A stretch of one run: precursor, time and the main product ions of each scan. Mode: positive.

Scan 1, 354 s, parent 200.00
57.14:27 59.38:11 67.44:13 72.69:22 85.41:25 93.91:24 98.73:29 112.94:11 116.98:19 117.98:31 120.95:25 122.94:100 125.05:24 129.99:26 131.91:15 134.94:27 138.95:32 139.95:22 140.94:23 140.96:36 141.96:21 142.96:8 150.96:21 156.96:54 158.97:48 174.98:74 175.98:30 176.98:30

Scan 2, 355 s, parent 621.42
280.31:20 301.07:20 308.91:23 331.21:18 363.20:15 372.86:15 389.86:18 410.19:19 415.90:20 418.85:15 421.31:25 436.80:26 446.78:15 454.66:15 457.25:19 483.78:17 486.81:15 493.85:21 516.81:20 517.79:15 518.29:22 530.76:16 553.59:17 568.44:21 572.27:22 615.63:18 619.33:18 621.42:100

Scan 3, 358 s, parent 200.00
57.83:34 72.68:20 110.24:31 116.93:28 119.73:33 120.93:31 120.96:29 122.94:35 134.94:35 135.01:34 138.95:34 139.96:39 140.96:35 144.06:30 150.95:32 153.96:24 156.97:100 157.95:22 158.97:27 168.96:28 174.98:72 175.00:35 175.98:24 176.97:32 177.99:34 180.91:39 194.99:34 195.01:51

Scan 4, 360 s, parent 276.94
82.87:28 96.08:33 116.93:25 133.07:28 134.96:29 152.95:24 156.98:43 161.09:38 180.94:28 183.91:30 192.88:23 194.90:28 198.92:28 200.94:38 206.08:24 212.92:25 214.01:21 216.95:39 217.93:27 234.40:41 234.95:100 235.94:33 235.97:29 240.96:46 242.47:27 243.10:22 248.94:36 273.01:33

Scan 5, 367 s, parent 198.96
101.95:41 105.91:31 122.95:32 126.36:10 131.97:22 135.94:22 138.95:100 140.96:45 142.03:38 149.45:29 156.96:58 157.96:50 158.97:51 164.92:12 170.96:32 174.98:60 175.01:32 176.98:40 177.98:24 192.98:23 194.99:32

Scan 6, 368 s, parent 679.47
242.93:19 292.89:21 293.21:17 298.65:20 298.83:19 299.79:19 319.22:16 366.87:20 389.26:20 449.85:15 458.84:11 482.77:16 486.79:32 488.90:21 491.77:24 514.23:11 545.76:15 568.81:12 578.73:19 588.76:17 609.36:20 621.29:16 654.07:25 679.45:100 679.57:26 679.73:22

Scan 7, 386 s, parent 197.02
55.97:58 62.55:47 83.31:56 109.07:40 122.95:49 123.03:40 138.95:100 139.95:75 152.95:39 156.96:65 156.99:69 158.97:59 174.97:54 176.97:61 176.99:17

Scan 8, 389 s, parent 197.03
106.99:40 109.79:39 114.00:20 114.95:26 118.93:25 120.96:39 121.45:34 134.94:13 138.95:100 140.96:32 150.07:32 156.93:36 156.96:56 158.96:28 165.02:38 170.96:30 174.97:34

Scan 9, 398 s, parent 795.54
201.25:29 216.74:7 223.10:10 283.13:22 322.87:18 329.22:27 441.28:21 447.82:11 460.85:20 491.01:23 517.82:14 522.80:26 539.31:27 570.84:16 576.97:11 620.74:22 633.35:12 705.01:13 714.47:24 795.55:100

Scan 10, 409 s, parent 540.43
102.09:33 103.10:22 123.12:44 124.53:21 128.11:22 129.99:20 139.20:22 163.14:17 196.08:19 203.57:17 224.90:19 283.17:17 283.27:45 284.27:18 319.93:17 321.94:18 339.48:24 340.32:100 340.36:34 341.32:29 348.48:19 386.50:22 389.22:17 395.48:25 406.87:18 410.88:23 458.95:19 507.50:19

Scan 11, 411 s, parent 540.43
45.78:25 46.05:20 81.81:18 84.53:20 93.64:19 102.09:22 109.10:26 123.13:19 128.11:26 135.12:25 145.06:18 197.09:20 246.89:20 250.92:24 259.88:24 283.26:100 303.05:24 339.46:24 340.32:98 341.32:30 342.32:19 354.71:21 366.35:23 395.89:20 402.85:29 433.95:21 492.95:29 498.33:24

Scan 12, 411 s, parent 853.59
107.05:29 231.53:19 242.93:14 293.79:15 336.19:28 372.23:21 488.83:17 515.33:22 523.97:19 534.85:17 558.80:21 577.75:10 594.79:23 611.27:15 625.37:18 669.75:18 716.35:26 722.72:22 745.66:13 746.34:18 756.60:15 776.66:19 808.03:13 850.53:12 853.46:11 853.58:100 853.66:25 853.75:14

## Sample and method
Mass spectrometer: maXis
Run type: blank
Study: ICBG Stuffs Upload
